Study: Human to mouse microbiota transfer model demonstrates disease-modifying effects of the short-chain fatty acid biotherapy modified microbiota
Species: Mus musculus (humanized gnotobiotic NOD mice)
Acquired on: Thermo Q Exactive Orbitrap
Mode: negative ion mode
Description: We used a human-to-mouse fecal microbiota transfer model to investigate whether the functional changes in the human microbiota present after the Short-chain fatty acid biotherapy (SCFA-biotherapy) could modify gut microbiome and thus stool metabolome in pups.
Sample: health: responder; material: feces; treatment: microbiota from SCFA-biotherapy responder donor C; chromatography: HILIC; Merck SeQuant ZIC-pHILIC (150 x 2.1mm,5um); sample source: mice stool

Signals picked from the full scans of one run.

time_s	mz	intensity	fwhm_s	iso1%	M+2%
460	355.1025	1.9e6	9	-	-
460	219.0878	1.9e6	6	-	-
460	233.0930	1.8e6	9	-	-
460	316.1872	1.8e6	6	-	-
460	215.1033	1.8e6	7	-	-
460	213.0876	1.8e6	7	-	-
460	389.1639	1.8e6	5	-	-
460	192.0666	1.8e6	7	-	-
460	157.0506	1.8e6	7	-	-
460	153.0557	1.8e6	8	-	-
460	282.0968	1.7e6	5	-	-
460	379.2123	1.7e6	9	-	-
460	583.2916	1.7e6	7	-	-
460	351.2172	1.7e6	9	-	-
460	415.1864	1.6e6	9	-	-
460	216.0777	1.6e6	5	-	-
460	353.0875	1.6e6	11	-	-
460	541.1452	1.6e6	7	-	-
460	183.0299	1.6e6	11	-	-
460	267.0872	1.5e6	10	-	-
460	283.0470	1.4e6	9	-	-
460	399.1666	1.4e6	5	-	-
460	309.1455	1.4e6	11	-	-
460	164.0353	1.4e6	8	-	-
460	162.0230	1.4e6	10	-	-
460	533.2613	1.4e6	5	-	-
460	215.0927	1.3e6	6	-	-
460	171.0661	1.3e6	10	-	-
460	309.0619	1.3e6	5	-	-
460	281.0930	1.3e6	6	-	-
460	183.0663	1.1e6	9	-	-
461	365.1352	2.8e6	5	-	-
461	312.1082	2.7e6	6	-	-
461	302.1719	2.6e6	7	-	-
461	355.1628	2.6e6	7	-	-
461	210.1261	2.6e6	9	-	-
461	256.0825	2.5e6	5	-	-
461	186.1136	2.4e6	5	-	-
461	217.1082	2.3e6	5	-	-
461	159.0298	2.2e6	7	-	-
461	147.0300	2.2e6	6	-	-
461	150.0973	2.1e6	6	-	-
461	244.0826	2.1e6	13	-	-
461	208.0616	2.1e6	8	-	-
461	375.1771	2.1e6	7	-	-
461	119.0171	2.1e6	7	-	-
461	247.1190	1.9e6	14	-	-
461	279.1230	1.9e6	8	-	-
461	235.0278	1.9e6	11	-	-
461	301.2020	1.8e6	5	-	-
461	145.0507	1.8e6	17	-	-
461	335.1252	1.7e6	6	-	-
461	289.1656	1.7e6	17	-	-
461	315.0514	1.7e6	10	-	-
461	126.0559	1.7e6	6	-	-
461	200.0563	1.6e6	9	-	-
461	258.0985	1.5e6	6	-	-
461	331.1917	1.4e6	6	-	-
461	210.0878	1.4e6	6	-	-
461	211.0723	1.3e6	15	-	-
461	261.0881	1.3e6	8	-	-
462	212.0562	2.8e6	36	-	-
462	222.0886	2.5e6	16	-	-
462	231.0512	2.5e6	9	-	-
462	357.0801	2.4e6	7	-	-
462	168.0667	2.1e6	13	-	-
462	286.0930	1.8e6	13	-	-
462	247.0824	1.5e6	15	-	-
463	233.0669	2.4e6	12	-	-
464	286.0436	2.4e6	20	-	-
464	277.0718	2.1e6	17	-	-
464	150.0559	2.1e6	8	-	-
464	171.0299	2.1e6	15	-	-
464	289.0634	2.1e6	14	-	-
464	219.0333	7.5e5	5	-	-
465	197.0647	1.3e6	8	-	-
465	215.0669	5.9e5	15	-	-
465	228.0337	5.2e5	16	-	-
466	332.0445	9.8e5	8	-	-
467	201.0880	6.4e5	15	-	-
467	297.1453	6.3e5	7	-	-
467	221.0930	4.8e5	4	-	-
467	194.0822	4.6e5	9	-	-
467	243.0666	3.8e5	5	-	-
467	134.0368	3.7e5	5	-	-
468	249.0878	1.8e6	11	-	-
468	188.0563	1.4e6	17	-	-
468	322.1414	1.0e6	70	-	-
468	265.1075	1.0e6	12	-	-
468	166.0144	9.8e5	10	-	-
468	219.0793	8.7e5	37	-	-
468	114.9362	7.0e5	47	-	-
468	313.1054	6.7e5	21	-	-
468	315.1077	6.6e5	18	-	-
468	374.1341	6.5e5	9	-	-
468	125.0608	4.8e5	5	-	-
469	229.1191	4.1e5	12	-	-
470	280.2362	1.1e6	62	-	-
470	459.1293	4.7e5	8	-	-
470	272.1137	4.5e5	5	-	-
470	320.1141	3.9e5	7	-	-
470	247.0712	3.2e5	5	-	-
470	181.0688	9.9e5	17	-	-
470	245.0580	9.5e5	5	-	-
470	610.1478	7.5e5	34	-	-
470	417.0820	5.7e5	11	-	-
470	350.0054	5.5e5	30	-	-
470	218.0667	5.5e5	12	-	-
470	373.1291	5.4e5	6	-	-
470	197.0125	5.0e5	8	-	-
470	149.0466	4.4e5	5	-	-
470	296.0772	4.0e5	13	-	-
471	491.1252	1.1e6	11	-	-
471	267.1464	9.1e5	19	-	-
471	256.2363	6.9e5	67	-	-
471	277.2173	5.7e5	61	-	-
471	165.0203	5.1e5	6	-	-
471	109.0406	5.1e5	15	-	-
471	435.1773	4.7e5	14	-	-
471	328.1034	4.5e5	15	-	-
471	243.0511	4.0e5	46	-	-
472	251.1035	2.0e6	27	-	-
472	129.0557	1.7e6	24	-	-
472	318.1095	1.6e6	20	-	-
472	329.1827	1.0e6	23	-	-
472	189.0557	6.5e5	12	-	-
472	347.1455	5.0e5	7	-	-
472	224.1035	3.6e5	7	-	-
473	275.0775	1.1e6	21	-	-
473	349.1524	1.1e6	15	-	-
473	229.0827	1.0e6	13	-	-
473	254.1143	7.1e5	15	-	-
473	218.0126	5.4e5	4	-	-
473	153.0307	5.0e5	14	-	-
473	239.1034	4.4e5	44	-	-
473	183.0776	3.4e5	14	-	-
473	116.9344	3.4e5	12	-	-
473	137.0354	3.2e5	15	-	-
474	363.1453	1.0e6	12	-	-
474	203.0349	7.4e5	12	-	-
474	397.1720	7.3e5	14	-	-
474	240.0599	5.3e5	14	-	-
474	338.1232	4.4e5	5	-	-
474	251.0767	4.3e5	14	-	-
474	193.0597	4.2e5	21	-	-
474	739.4958	3.7e5	49	-	-
475	187.0375	1.6e6	12	-	-
475	358.1978	7.7e5	17	-	-
475	106.0419	7.5e5	11	-	-
475	555.1423	5.7e5	18	-	-
475	196.0715	5.0e5	13	-	-
475	261.0979	4.9e5	22	-	-
475	232.0723	3.3e5	8	-	-
475	219.0889	3.1e5	11	-	-
476	165.0671	2.8e6	9	-	-
476	241.2173	1.3e6	126	-	-
476	253.1081	1.3e6	11	-	-
476	361.1284	1.1e6	25	-	-
476	159.0662	4.8e5	14	-	-
476	368.1341	4.5e5	14	-	-
476	335.1261	3.9e5	9	-	-
476	465.2366	3.8e5	8	-	-
476	379.1750	3.6e5	9	-	-
477	165.0366	2.1e6	15	-	-
477	247.0280	8.4e5	17	-	-
477	234.0882	6.2e5	18	-	-
477	207.0864	6.1e5	22	-	-
477	174.0487	5.6e5	34	-	-
477	325.1405	4.8e5	31	-	-
477	165.1095	4.7e5	7	-	-
477	393.1875	4.4e5	25	-	-
477	164.0353	3.8e5	28	-	-
477	376.1030	3.8e5	14	-	-
478	554.1399	2.1e6	17	-	-
478	165.0803	1.9e6	13	-	-
478	139.0036	8.6e5	36	-	-
478	151.0070	7.3e5	13	-	-
478	125.8998	6.6e5	142	-	-
478	201.0226	6.5e5	10	-	-
478	385.1721	6.5e5	24	-	-
478	451.3284	5.6e5	148	-	-
478	415.1826	4.8e5	26	-	-
478	350.1239	4.0e5	9	-	-
478	274.0930	3.9e5	9	-	-
478	274.1411	3.2e5	6	-	-
479	323.1243	1.4e6	17	-	-
479	609.7660	7.5e5	13	-	-
479	298.0922	5.3e5	24	-	-
479	338.0886	5.3e5	25	-	-
479	376.1525	4.7e5	24	-	-
479	233.0316	4.5e5	8	-	-
479	257.1144	4.2e5	26	-	-
479	229.0355	4.0e5	10	-	-
479	171.0660	3.7e5	12	-	-
479	266.1027	3.6e5	16	-	-
479	108.0453	3.5e5	5	-	-
480	183.0297	1.2e6	12	-	-
480	163.0399	1.1e6	15	-	-
480	211.0810	5.4e5	15	-	-
480	280.0943	5.2e5	13	-	-
